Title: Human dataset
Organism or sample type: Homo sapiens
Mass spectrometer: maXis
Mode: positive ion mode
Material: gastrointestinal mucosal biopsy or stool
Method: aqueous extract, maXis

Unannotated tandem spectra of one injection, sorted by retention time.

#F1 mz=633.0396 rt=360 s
strong (>30%): 133.066 102.052 177.086 124.062 146.072
medium (5-30%): 155.075 134.068 221.104 168.080 175.070 117.073 111.056 131.050
weak (<5%): 113.043 115.058 166.062 159.076 161.096 144.054 265.123 199.095 178.089 309.145

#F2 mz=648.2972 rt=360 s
strong (>30%): 133.066 177.086 102.052 124.062
medium (5-30%): 146.072 144.055 155.075 221.105 166.065 168.081 175.070 131.050 190.091 481.188 188.074 134.069 393.149
weak (<5%): 178.089 437.170 525.208 117.073 199.095 349.132 613.246 569.227 111.055 265.123 113.043 210.085 115.058 305.111 222.107 309.144 199.064 159.077

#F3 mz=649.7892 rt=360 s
strong (>30%): 133.066 177.085 102.052 124.062
medium (5-30%): 144.055 146.072 155.076 221.105 166.065 168.082 190.091 188.075 134.069 131.050
weak (<5%): 199.095 437.170 393.150 175.070 178.089 569.231 265.124 525.208 117.073 481.189 111.056 613.249 349.129 113.043 210.084 159.078 309.146 243.083 212.099 199.063 115.058

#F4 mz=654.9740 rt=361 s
strong (>30%): 133.051 102.041 177.065 124.048
medium (5-30%): 146.055 155.058 134.053 221.080 168.063 175.049
weak (<5%): 131.035 117.060 111.044 178.068 199.072 159.058 115.045 113.030 144.038 166.045 265.094

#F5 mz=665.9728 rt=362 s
strong (>30%): 133.051 177.065 102.041 124.048
medium (5-30%): 146.055 155.058 221.079 168.062 134.054
weak (<5%): 131.035 175.049 117.060 199.072 113.030 111.043 178.069 115.044 144.038 159.059

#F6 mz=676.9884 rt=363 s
strong (>30%): 133.053 102.042 177.067 124.049
medium (5-30%): 146.057 155.059 221.082 134.055 168.064 175.052
weak (<5%): 199.074 131.037 117.062 111.045 178.070 113.031 159.061 144.040 115.046 166.048

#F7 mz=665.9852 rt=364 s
strong (>30%): 133.052 102.041 124.049 177.067
medium (5-30%): 146.057 155.059 134.054 221.082 168.063 113.031 131.037
weak (<5%): 175.054 117.061 111.045 199.074 159.062 178.070 115.046 142.056

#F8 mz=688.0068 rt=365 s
strong (>30%): 133.055 177.071 102.044 124.052
medium (5-30%): 146.059 155.062 221.086 134.058 168.067
weak (<5%): 117.064 175.055 131.039 111.046 178.073 113.033 199.078 159.064 115.048

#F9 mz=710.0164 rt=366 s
strong (>30%): 133.056 177.071 102.044 124.052
medium (5-30%): 146.060 155.063 221.087 168.068 131.040 117.064 175.055 134.058
weak (<5%): 199.079 178.074 113.033 115.049 111.047 159.065 190.075 265.103 144.043

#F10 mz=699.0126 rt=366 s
strong (>30%): 133.055 177.071 102.044 124.052
medium (5-30%): 146.059 155.063 168.067 221.087 111.046
weak (<5%): 175.056 117.064 131.039 134.058 178.074 199.079 159.065 190.075 265.102 113.033 115.049 120.051 135.060 283.111

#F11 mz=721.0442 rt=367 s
strong (>30%): 133.060 102.048 177.077 124.056
medium (5-30%): 146.064 155.068 168.073 221.094 134.063 117.068 131.044 175.061 199.085
weak (<5%): 113.037 111.051 178.080 115.052 159.070 190.081

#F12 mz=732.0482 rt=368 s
strong (>30%): 133.060 177.077 102.048 124.056
medium (5-30%): 146.065 155.068 221.094 168.073 175.061 199.085 117.068 131.044 134.063
weak (<5%): 178.080 113.037 111.050 159.070 190.082 115.053 265.111 219.079

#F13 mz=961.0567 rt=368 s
strong (>30%): 133.059 177.077 146.064 124.056 102.047
medium (5-30%): 221.094 155.067 168.073 199.085 131.043 175.061 117.068 265.111 178.080 134.063 190.082 243.101 113.036 159.068 219.079
weak (<5%): 309.129 161.083 157.054 115.050 111.050 353.147 212.090 266.117 201.070 222.097 441.177 239.102 166.056 176.064

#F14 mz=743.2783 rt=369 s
strong (>30%): 133.100 177.130 102.079 124.094
medium (5-30%): 146.109 155.115 221.161 168.124 117.103 134.103 175.114 199.146 131.084
weak (<5%): 178.134 111.084 113.072 159.117 115.088 265.191 190.140 219.144

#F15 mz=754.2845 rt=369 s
strong (>30%): 133.100 177.131 102.078 124.094
medium (5-30%): 146.109 155.115 221.161 168.124 175.114 131.083 117.103 199.145 134.103
weak (<5%): 178.133 113.071 111.084 159.118 265.191 190.139 115.087 219.145

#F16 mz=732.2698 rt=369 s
strong (>30%): 133.100 124.094 177.130 102.078
medium (5-30%): 146.109 155.115 168.124 131.084 221.162 134.103
weak (<5%): 199.147 117.103 111.084 175.114 113.071 159.117 265.191 115.087 161.134 89.070

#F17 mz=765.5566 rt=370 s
strong (>30%): 133.146 177.191 102.114 124.136 146.159
medium (5-30%): 155.168 221.237 168.182 175.174 199.214 131.129 117.143 134.150
weak (<5%): 113.110 190.205 159.173 178.195 111.123 265.282 115.127

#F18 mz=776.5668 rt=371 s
strong (>30%): 133.146 177.192 102.114 124.136 146.159
medium (5-30%): 155.168 221.237 168.182 175.174 131.129 117.143 199.214 134.149
weak (<5%): 113.110 178.195 111.123 159.173 190.204 265.283 219.221 115.127 161.189

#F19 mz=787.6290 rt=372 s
strong (>30%): 133.154 177.203 102.120 124.144
medium (5-30%): 146.168 155.178 221.251 168.192 117.151 175.185 199.227 131.137 134.158
weak (<5%): 178.206 113.118 190.216 159.182 111.129 265.299 219.234 115.134

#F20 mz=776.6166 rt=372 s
strong (>30%): 133.154 177.202 124.144 102.120
medium (5-30%): 146.168 155.178 221.250 168.192 199.227 175.185 117.151 131.137 134.158
weak (<5%): 178.206 111.130 113.117 115.134 159.182 190.216 219.234 265.300

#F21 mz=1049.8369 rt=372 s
strong (>30%): 133.154 177.202
medium (5-30%): 124.144 146.168 102.120 221.251 155.178 175.185 168.192 131.137 199.226 265.299 117.151 134.157 178.206 113.118
weak (<5%): 190.216 159.182 219.234 161.199 243.275 309.348 212.241 201.215 353.397 157.166 115.134 222.254 144.151 397.445

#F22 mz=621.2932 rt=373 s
strong (>30%): 133.154 102.119 177.202 124.144
medium (5-30%): 146.168 155.178 540.279 131.138 134.157 221.250 168.192 111.129 115.134
weak (<5%): 117.150 476.232 113.117 159.182 558.300 478.231 199.225 175.186 416.183 178.206 132.140 394.171 164.187 414.190 332.123 456.222

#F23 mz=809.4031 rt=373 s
strong (>30%): 133.113 177.148 124.106 102.088 146.123
medium (5-30%): 155.130 221.183 168.140 117.115 175.131 134.116 131.096 199.165
weak (<5%): 178.151 113.083 159.133 115.098 190.158 219.166 265.217 111.095 161.149

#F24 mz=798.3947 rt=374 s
strong (>30%): 133.113 177.148 102.088 124.106
medium (5-30%): 146.123 155.130 168.140 221.182 117.114 175.131 131.096 134.116 199.165
weak (<5%): 178.151 190.158 113.083 159.133 219.167 111.095 115.098 265.217 309.254 161.149

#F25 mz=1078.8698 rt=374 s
strong (>30%): 133.113 177.148
medium (5-30%): 124.105 146.123 102.088 221.183 155.130 175.131 131.097 168.141 199.165 117.114 265.217 134.116 159.133
weak (<5%): 113.082 219.166 190.157 309.252 243.200 161.149 115.098 178.151 212.175 157.118 353.287 397.321 201.153

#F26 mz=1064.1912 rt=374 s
strong (>30%): 133.113 177.147
medium (5-30%): 124.105 146.123 102.088 221.183 155.129 175.131 168.140 117.114 199.163 265.216 219.165 131.097 113.082 134.117 212.174 190.158 243.201
weak (<5%): 309.252 178.152 111.094 161.150 159.134 353.286 157.116 263.201 441.358 115.098 201.151 222.188 245.186

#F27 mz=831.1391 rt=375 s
strong (>30%): 133.068 177.088 102.054 124.064 146.074
medium (5-30%): 155.078 221.108 168.083 175.072 199.097 117.075 131.053 134.071
weak (<5%): 178.091 113.044 159.079 190.094 265.128 219.092 115.060 111.057 161.094 243.118 157.064

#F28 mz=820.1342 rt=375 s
strong (>30%): 133.068 177.088 124.064 102.054 146.073
medium (5-30%): 155.077 221.108 168.083 199.098 117.075 175.072 131.052 134.071
weak (<5%): 190.093 113.044 265.128 159.079 178.091 115.059 111.058 161.094 309.148 219.093

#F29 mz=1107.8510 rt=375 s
strong (>30%): 133.068 177.088
medium (5-30%): 124.063 146.073 221.108 102.054 155.077 175.072 131.052 168.083 117.075 199.097 265.127 134.071 178.090 219.092
weak (<5%): 190.094 161.094 113.045 309.148 159.080 243.117 353.167 157.064 397.186 166.067 212.103 201.084 115.060 203.100 222.112

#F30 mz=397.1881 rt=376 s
strong (>30%): 164.989 99.082 131.066 178.041 289.898 383.280 125.061 343.035 367.933

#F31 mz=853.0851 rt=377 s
strong (>30%): 133.058 177.075 102.046 124.054 146.063
medium (5-30%): 155.066 221.091 168.071 175.059 199.083 117.066 131.042 134.061
weak (<5%): 265.108 113.036 190.079 178.077 219.075 159.068 115.051 309.124 111.049 161.082

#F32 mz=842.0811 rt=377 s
strong (>30%): 133.058 177.074 124.054 102.046 146.062
medium (5-30%): 155.066 221.091 168.071 175.059 131.042 117.066 199.082 134.061
weak (<5%): 190.078 113.036 178.077 265.108 159.067 111.049 115.051 161.083 219.075 157.052

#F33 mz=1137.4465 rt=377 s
strong (>30%): 133.058 177.074
medium (5-30%): 146.062 124.054 221.091 102.046 175.059 155.066 168.071 131.042 265.108 199.082 134.061 117.066 113.036 219.075
weak (<5%): 159.067 190.079 309.124 161.082 178.077 243.100 353.141 212.087 115.050 201.069 157.052 397.158 203.084

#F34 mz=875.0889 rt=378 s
strong (>30%): 133.058 177.074 124.054 102.046 146.062
medium (5-30%): 155.065 221.090 168.070 199.082 175.058 117.065 131.041 134.060 113.035
weak (<5%): 190.078 265.106 178.077 219.075 115.050 159.067 111.048 161.082 309.123 243.098

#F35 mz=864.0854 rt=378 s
strong (>30%): 133.057 177.074 124.054 102.046 146.062
medium (5-30%): 155.065 221.090 168.070 199.081 175.058 117.066 131.042
weak (<5%): 178.077 159.067 190.078 113.035 134.060 161.081 115.050 265.106 219.073 111.049 243.096

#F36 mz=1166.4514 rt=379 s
strong (>30%): 133.057 177.074
medium (5-30%): 124.054 146.062 221.090 102.045 175.059 155.065 168.070 265.107 131.042 117.066 199.082 190.079 219.075 309.123 134.061 161.082 113.035 178.076 159.067
weak (<5%): 243.098 115.050 353.139 397.156 212.086 201.067 157.051 144.045 166.054 222.092 203.084

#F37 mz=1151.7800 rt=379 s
strong (>30%): 133.057 177.073
medium (5-30%): 124.053 221.090 146.062 102.045 155.065 175.058 199.081 131.042 117.066 168.069 219.074 265.106 190.077 178.077 309.122 113.035 159.067 134.060 243.098
weak (<5%): 161.082 353.139 157.051 115.049 283.112 441.174 201.068 176.062 212.085 355.155 144.045 397.157 307.106 203.084 179.085

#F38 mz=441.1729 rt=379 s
strong (>30%): 102.045 133.057 177.073 146.059
medium (5-30%): 115.050 124.053 152.023 134.061 155.065 243.073 178.081 136.000 196.046 131.033 117.066 113.032 89.041 116.934 204.971 168.067 125.057 175.064 283.108 100.971 219.068 299.012 253.037 111.049 179.082 165.030 189.012 233.994 162.008 174.030 321.049 138.134

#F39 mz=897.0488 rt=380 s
strong (>30%): 133.050 177.064 124.047 102.040
medium (5-30%): 146.054 155.057 221.078 168.061 175.048 199.071 131.034 117.059 134.053 190.068 159.058 265.092 113.029
weak (<5%): 178.067 219.062 161.073 115.044 111.042 157.043 309.105 243.086 144.037 212.075

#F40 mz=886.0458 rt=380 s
strong (>30%): 133.050 177.064 124.047 102.040 146.054
medium (5-30%): 155.057 221.078 168.060 175.048 199.070 131.034 113.029 117.059 134.052
weak (<5%): 190.068 178.066 159.058 265.093 219.063 115.043 111.043 243.085 309.104 161.073 157.042
